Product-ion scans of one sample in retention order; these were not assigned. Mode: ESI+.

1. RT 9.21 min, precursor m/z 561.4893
90.9742 = 10,
94.0778 = 9,
158.9616 = 26,
188.9060 = 7,
190.9005 = 7,
195.9747 = 7,
221.1260 = 6,
226.7481 = 8,
226.9499 = 45,
255.0695 = 8,
282.2833 = 13,
310.3116 = 7,
326.8677 = 10,
392.1669 = 7,
559.3871 = 21,
559.4281 = 11,
559.5126 = 23,
561.4843 = 100

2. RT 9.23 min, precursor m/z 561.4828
90.9774 = 24,
154.9863 = 6,
158.9662 = 26,
190.8928 = 6,
216.9139 = 5,
222.9765 = 5,
226.9504 = 29,
310.3196 = 10,
326.8484 = 6,
361.1695 = 4,
378.8155 = 5,
438.4730 = 4,
515.3218 = 11,
517.5372 = 7,
559.3705 = 28,
559.5178 = 10,
559.5853 = 7,
561.4839 = 100

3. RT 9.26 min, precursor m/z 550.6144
90.9762 = 40,
107.9589 = 35,
133.1061 = 45,
161.1302 = 33,
209.0517 = 37,
216.9042 = 48,
216.9279 = 55,
243.9428 = 35,
244.8512 = 39,
268.0330 = 51,
281.2919 = 48,
295.8968 = 30,
298.3424 = 100,
299.3496 = 43,
337.9396 = 44,
502.5430 = 40,
547.3713 = 54,
549.0513 = 40

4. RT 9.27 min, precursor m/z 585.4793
80.9484 = 48,
226.9545 = 84,
253.1431 = 34,
282.2778 = 69,
284.0865 = 36,
284.8209 = 61,
299.1379 = 75,
311.9030 = 40,
352.7939 = 46,
352.8728 = 49,
356.9944 = 32,
417.7912 = 41,
459.9829 = 36,
493.8172 = 46,
520.8067 = 39,
582.3721 = 94,
582.8682 = 100,
583.3685 = 60

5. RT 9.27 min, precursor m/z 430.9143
90.9759 = 16,
151.0594 = 5,
158.9652 = 19,
159.9690 = 7,
176.1130 = 3,
177.0906 = 4,
225.0157 = 4,
226.9506 = 100,
227.9522 = 4,
229.8020 = 4,
284.9727 = 3,
311.2862 = 3,
320.8740 = 9,
365.0216 = 3,
366.9898 = 5,
429.2758 = 8,
429.3133 = 5,
429.3505 = 4

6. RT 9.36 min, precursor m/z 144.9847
117.9787 = 2,
121.9660 = 100,
123.9624 = 6,
131.9608 = 11,
144.9808 = 28

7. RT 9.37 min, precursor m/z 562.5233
80.9506 = 14,
90.9772 = 26,
158.9636 = 100,
226.9456 = 56,
264.2667 = 31,
265.2713 = 16,
282.2779 = 22,
284.8115 = 16,
310.3029 = 20,
327.3423 = 17,
545.5145 = 18,
546.5327 = 12,
559.3840 = 18,
559.5071 = 45,
560.4062 = 22,
560.4877 = 13,
560.5237 = 17,
561.0214 = 14

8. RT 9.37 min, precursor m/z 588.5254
121.1041 = 22,
136.0757 = 28,
179.1538 = 22,
184.8900 = 58,
195.9291 = 23,
226.9526 = 33,
241.0053 = 26,
250.8554 = 33,
265.2555 = 23,
284.9610 = 20,
311.2915 = 100,
352.8282 = 26,
352.8999 = 26,
357.1480 = 22,
365.0096 = 20,
585.4998 = 38,
586.0262 = 28,
586.5109 = 22

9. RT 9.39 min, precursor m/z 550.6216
82.9429 = 2,
148.9351 = 2,
190.9057 = 3,
211.0913 = 4,
216.9225 = 5,
226.9505 = 6,
242.9054 = 3,
280.2699 = 6,
296.3380 = 3,
298.3159 = 3,
298.3427 = 9,
299.3553 = 3,
416.9852 = 3,
429.3308 = 3,
486.9754 = 5,
493.8490 = 2,
536.5051 = 4,
550.6295 = 100

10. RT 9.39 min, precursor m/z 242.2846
107.9521 = 9,
107.9692 = 5,
117.9825 = 11,
182.8893 = 7,
216.0113 = 9,
222.0097 = 14,
226.1760 = 9,
242.2823 = 100

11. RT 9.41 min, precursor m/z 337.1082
81.0706 = 79,
136.0520 = 96,
158.9605 = 57,
184.8434 = 89,
190.9025 = 100,
203.0589 = 71,
280.0930 = 96,
335.1623 = 82

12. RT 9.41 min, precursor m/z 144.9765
121.9657 = 100,
123.9639 = 5,
131.9605 = 15

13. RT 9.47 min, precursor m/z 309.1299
80.9500 = 6,
90.9781 = 5,
139.1468 = 6,
158.9659 = 5,
165.0534 = 6,
184.8927 = 5,
195.9743 = 5,
224.1200 = 5,
240.9722 = 6,
242.9232 = 7,
247.2383 = 5,
250.2552 = 6,
267.0247 = 4,
281.1524 = 6,
306.9049 = 5,
307.1367 = 10,
309.1334 = 100

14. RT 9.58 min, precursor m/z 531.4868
90.9764 = 29,
154.0631 = 4,
158.9626 = 33,
184.8846 = 4,
188.9806 = 4,
199.0014 = 4,
224.9180 = 4,
226.9521 = 100,
227.9428 = 5,
227.9648 = 5,
228.9564 = 4,
360.9799 = 4,
362.9246 = 6,
392.8832 = 6,
529.3939 = 7,
529.4255 = 6,
529.5044 = 5,
531.4845 = 70

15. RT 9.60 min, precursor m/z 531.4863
90.9773 = 16,
122.9912 = 3,
140.0724 = 2,
158.9637 = 18,
200.9535 = 3,
203.0776 = 2,
226.9507 = 63,
227.9537 = 3,
228.9584 = 2,
326.8777 = 2,
362.9266 = 4,
364.1900 = 2,
395.0013 = 4,
444.3679 = 2,
451.9700 = 3,
482.7517 = 2,
529.3624 = 4,
531.4886 = 100

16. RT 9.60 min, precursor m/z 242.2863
85.1001 = 9,
107.9675 = 11,
132.9633 = 5,
171.0956 = 4,
172.9746 = 7,
174.0145 = 4,
195.0338 = 6,
242.2847 = 100

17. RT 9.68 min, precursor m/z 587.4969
90.9759 = 13,
216.9234 = 12,
226.9513 = 10,
269.9501 = 6,
309.2802 = 7,
311.3062 = 5,
320.8011 = 5,
352.8999 = 14,
354.7934 = 5,
420.8896 = 7,
476.2798 = 7,
541.0131 = 6,
542.8480 = 8,
573.0519 = 6,
584.2029 = 7,
584.3845 = 5,
584.4821 = 5,
587.5027 = 100

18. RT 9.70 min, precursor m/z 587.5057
120.9842 = 3,
177.0504 = 3,
216.9207 = 9,
226.9563 = 10,
227.9174 = 4,
269.0750 = 3,
284.9023 = 4,
286.9094 = 3,
294.9315 = 3,
331.2852 = 5,
352.8859 = 6,
376.8560 = 3,
380.8163 = 5,
388.9424 = 3,
453.0233 = 3,
542.9676 = 3,
554.3514 = 4,
587.4996 = 100

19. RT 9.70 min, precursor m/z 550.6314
80.9217 = 2,
80.9491 = 5,
82.9436 = 2,
131.9625 = 3,
189.0530 = 3,
193.0039 = 3,
219.9463 = 2,
226.9517 = 9,
265.9544 = 2,
296.3413 = 3,
297.3347 = 2,
298.3494 = 23,
299.3496 = 4,
344.2321 = 3,
384.0959 = 3,
418.9817 = 2,
548.6191 = 3,
550.6295 = 100

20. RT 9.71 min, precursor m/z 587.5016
82.9442 = 3,
90.9773 = 3,
122.9384 = 3,
216.9205 = 4,
226.9504 = 7,
250.7750 = 2,
263.2376 = 3,
284.8088 = 3,
331.2612 = 3,
333.0276 = 2,
335.1532 = 3,
352.8007 = 4,
352.9093 = 3,
417.0758 = 3,
418.9354 = 3,
450.9944 = 3,
585.4034 = 5,
587.4996 = 100

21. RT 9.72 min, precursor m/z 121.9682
121.9658 = 100,
122.0715 = 14,
122.0957 = 12

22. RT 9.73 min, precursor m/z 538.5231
147.0212 = 13,
200.9544 = 26,
236.2389 = 9,
243.9445 = 12,
252.2686 = 27,
253.2688 = 9,
264.2704 = 100,
265.2675 = 22,
282.2839 = 35,
283.2769 = 13,
336.9244 = 37,
336.9821 = 11,
363.1740 = 11,
403.0349 = 10,
417.4565 = 9,
502.5057 = 16,
520.5126 = 64,
521.5127 = 64

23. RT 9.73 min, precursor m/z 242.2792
106.9514 = 70,
107.9648 = 100,
146.1094 = 30,
179.9783 = 37

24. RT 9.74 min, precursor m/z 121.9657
120.0540 = 5,
121.9662 = 100

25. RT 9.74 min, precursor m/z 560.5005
90.9763 = 18,
123.1067 = 9,
139.0727 = 6,
158.9626 = 36,
176.0292 = 8,
199.0368 = 7,
226.9499 = 30,
259.9844 = 8,
276.9913 = 7,
333.0943 = 6,
380.8179 = 7,
395.0300 = 6,
499.9813 = 6,
501.0142 = 8,
520.0748 = 8,
558.4564 = 7,
558.9384 = 8,
560.5054 = 100

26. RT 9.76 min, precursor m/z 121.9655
121.9660 = 100,
122.0715 = 17,
122.0972 = 9

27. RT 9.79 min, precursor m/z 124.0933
83.0636 = 100,
106.0657 = 70,
107.0604 = 91,
112.9463 = 37,
116.9675 = 63,
118.9729 = 59

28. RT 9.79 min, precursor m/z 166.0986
80.9406 = 6,
86.0615 = 5,
120.0795 = 8,
124.0887 = 53,
125.0797 = 26,
126.1035 = 5,
148.0927 = 9,
149.0741 = 9,
151.0093 = 8,
166.0997 = 100

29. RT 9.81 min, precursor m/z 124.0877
83.0596 = 2,
84.0538 = 1,
107.0575 = 1,
124.0864 = 100

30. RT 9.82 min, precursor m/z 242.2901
83.0864 = 31,
90.9769 = 31,
107.9642 = 100,
130.9646 = 30,
172.9638 = 24,
175.9554 = 31,
197.9879 = 43,
202.9860 = 34

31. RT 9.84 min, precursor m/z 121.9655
121.9649 = 100,
122.0699 = 15,
122.0947 = 14

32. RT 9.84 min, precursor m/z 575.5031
146.9140 = 8,
158.9632 = 18,
200.9563 = 18,
220.9804 = 7,
226.9585 = 14,
227.9421 = 7,
291.0072 = 6,
336.9280 = 23,
343.2379 = 8,
354.9933 = 7,
388.9110 = 7,
404.9178 = 8,
409.9013 = 8,
427.1389 = 7,
460.8693 = 8,
510.9888 = 7,
573.0024 = 9,
575.5021 = 100

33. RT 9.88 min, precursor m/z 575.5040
90.9743 = 13,
147.0140 = 8,
200.9484 = 29,
212.0279 = 7,
226.9503 = 12,
241.0013 = 9,
242.2776 = 7,
255.9108 = 7,
270.9746 = 10,
271.0961 = 7,
274.9271 = 9,
336.9261 = 22,
404.9141 = 14,
440.1617 = 9,
504.9573 = 7,
511.2990 = 7,
573.4893 = 15,
575.5020 = 100

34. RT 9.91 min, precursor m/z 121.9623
121.9671 = 100,
122.1024 = 6

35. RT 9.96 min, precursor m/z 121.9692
81.0470 = 15,
121.9655 = 100

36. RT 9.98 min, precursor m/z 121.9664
80.9410 = 5,
121.9657 = 100

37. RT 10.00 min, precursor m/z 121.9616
82.0612 = 92,
107.0708 = 100

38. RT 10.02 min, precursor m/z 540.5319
129.9877 = 14,
200.9515 = 42,
256.2606 = 32,
257.2666 = 12,
261.0975 = 12,
266.2809 = 24,
282.2799 = 18,
284.2927 = 41,
302.3022 = 29,
336.9251 = 24,
339.3713 = 12,
362.9257 = 12,
404.9148 = 35,
504.5157 = 12,
522.5228 = 100,
523.5262 = 59,
538.5180 = 20,
538.6185 = 12

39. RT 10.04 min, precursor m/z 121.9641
94.0678 = 15,
121.9648 = 100

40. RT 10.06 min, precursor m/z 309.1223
90.9767 = 100,
107.9682 = 45,
144.9857 = 23,
151.0653 = 25,
174.9434 = 30,
184.8880 = 48,
187.0883 = 34,
216.0281 = 19,
226.9427 = 25,
240.9606 = 34,
241.0348 = 23,
251.1199 = 59,
251.1502 = 18,
263.9674 = 22,
270.1594 = 24,
307.1082 = 18,
307.1475 = 33

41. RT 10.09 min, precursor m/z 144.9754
121.9658 = 100,
123.9627 = 3,
131.9620 = 14

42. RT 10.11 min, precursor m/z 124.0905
83.0579 = 2,
97.0752 = 1,
124.0868 = 100

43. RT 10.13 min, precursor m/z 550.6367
90.9760 = 6,
140.0736 = 2,
158.9624 = 3,
190.9873 = 2,
226.9470 = 3,
244.9244 = 3,
265.2645 = 2,
298.3433 = 8,
299.3470 = 3,
312.9722 = 2,
347.0116 = 2,
359.6632 = 3,
379.2888 = 2,
414.7759 = 3,
437.2432 = 2,
480.2129 = 2,
547.3099 = 3,
550.6315 = 100

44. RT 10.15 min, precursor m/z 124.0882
83.0612 = 5,
84.0636 = 1,
101.0044 = 1,
124.0871 = 100

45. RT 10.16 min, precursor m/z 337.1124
135.0009 = 100,
170.9628 = 34,
176.8426 = 46,
201.9907 = 48,
202.0439 = 44,
226.8760 = 56,
226.9464 = 46,
261.1493 = 64,
270.9684 = 42,
288.1245 = 54,
296.3324 = 40,
335.2086 = 32,
335.2475 = 44

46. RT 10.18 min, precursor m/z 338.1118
90.9798 = 20,
132.9926 = 27,
143.0445 = 24,
152.0057 = 17,
166.0599 = 13,
200.9512 = 24,
203.0704 = 17,
224.0972 = 13,
268.9385 = 13,
270.9427 = 19,
277.1260 = 13,
296.3501 = 29,
309.0553 = 20,
338.1116 = 100

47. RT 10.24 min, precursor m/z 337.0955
90.9805 = 33,
113.1324 = 55,
132.9662 = 52,
132.9862 = 34,
135.0013 = 100,
146.9689 = 38,
200.9845 = 53,
209.1063 = 45,
226.9407 = 53,
335.2193 = 33

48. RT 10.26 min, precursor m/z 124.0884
83.0645 = 3,
107.0612 = 2,
112.9032 = 2,
116.9688 = 1,
124.0867 = 100

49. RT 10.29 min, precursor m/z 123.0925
83.0590 = 6,
123.0910 = 100

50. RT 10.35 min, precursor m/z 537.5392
90.9761 = 14,
97.8961 = 8,
101.0747 = 7,
162.9947 = 12,
195.9655 = 7,
200.9527 = 24,
226.9525 = 18,
276.9286 = 7,
281.2935 = 8,
282.2788 = 100,
283.2655 = 7,
283.2867 = 11,
299.3059 = 29,
336.9216 = 8,
352.8003 = 7,
404.9166 = 14,
520.5844 = 10,
537.5332 = 75

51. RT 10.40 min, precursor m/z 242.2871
90.9737 = 4,
100.0458 = 2,
107.9678 = 11,
122.0804 = 3,
125.9757 = 4,
172.9798 = 3,
182.0639 = 3,
201.1760 = 3,
242.2844 = 100

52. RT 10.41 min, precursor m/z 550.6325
80.9487 = 2,
90.9767 = 3,
140.9799 = 2,
150.9327 = 3,
158.9594 = 5,
188.1262 = 2,
200.9363 = 4,
298.3473 = 10,
299.3503 = 8,
345.2426 = 4,
418.9624 = 2,
433.9539 = 2,
483.0056 = 2,
546.5381 = 2,
547.3516 = 3,
548.5053 = 2,
548.7793 = 3,
550.6263 = 100

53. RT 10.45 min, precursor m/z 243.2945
85.1026 = 16,
107.9657 = 89,
158.9564 = 18,
162.0931 = 14,
180.1796 = 15,
239.8179 = 15,
243.2925 = 100

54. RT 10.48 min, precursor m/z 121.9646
82.0639 = 9,
121.9643 = 100

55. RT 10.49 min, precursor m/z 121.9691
83.0606 = 6,
121.9658 = 100

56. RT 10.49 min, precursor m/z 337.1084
135.0013 = 7,
180.1108 = 8,
183.0477 = 6,
200.9517 = 5,
238.1071 = 6,
268.9910 = 6,
270.0837 = 8,
271.0882 = 5,
310.0003 = 8,
317.2926 = 5,
321.3154 = 7,
337.1056 = 100

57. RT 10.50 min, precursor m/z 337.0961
203.0536 = 60,
205.0461 = 54,
238.1179 = 38,
268.9930 = 56,
269.1153 = 54,
291.1996 = 33,
298.2726 = 52,
335.1823 = 100,
335.2266 = 62

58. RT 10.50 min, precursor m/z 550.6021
76.9749 = 25,
128.9553 = 21,
158.9655 = 62,
180.9466 = 27,
209.0261 = 22,
217.9495 = 21,
233.9575 = 28,
259.0491 = 24,
282.2812 = 25,
298.3489 = 100,
299.3512 = 28,
325.2190 = 21,
347.0078 = 25,
547.3811 = 25,
547.5865 = 52,
548.2313 = 22,
548.3709 = 29,
548.6283 = 29

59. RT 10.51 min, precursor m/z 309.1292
90.9774 = 8,
125.1333 = 8,
140.0323 = 6,
172.9826 = 8,
173.9960 = 8,
211.1118 = 10,
226.1711 = 5,
226.9430 = 5,
227.0905 = 7,
240.9644 = 9,
268.3075 = 5,
309.1291 = 100

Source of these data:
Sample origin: Homo sapiens
MS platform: impact
Clinical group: healthy
Material: feces
Method: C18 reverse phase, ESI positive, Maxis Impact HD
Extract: ethanol-water (9:1)
Time: day 0
Title: Malawi Legume Study
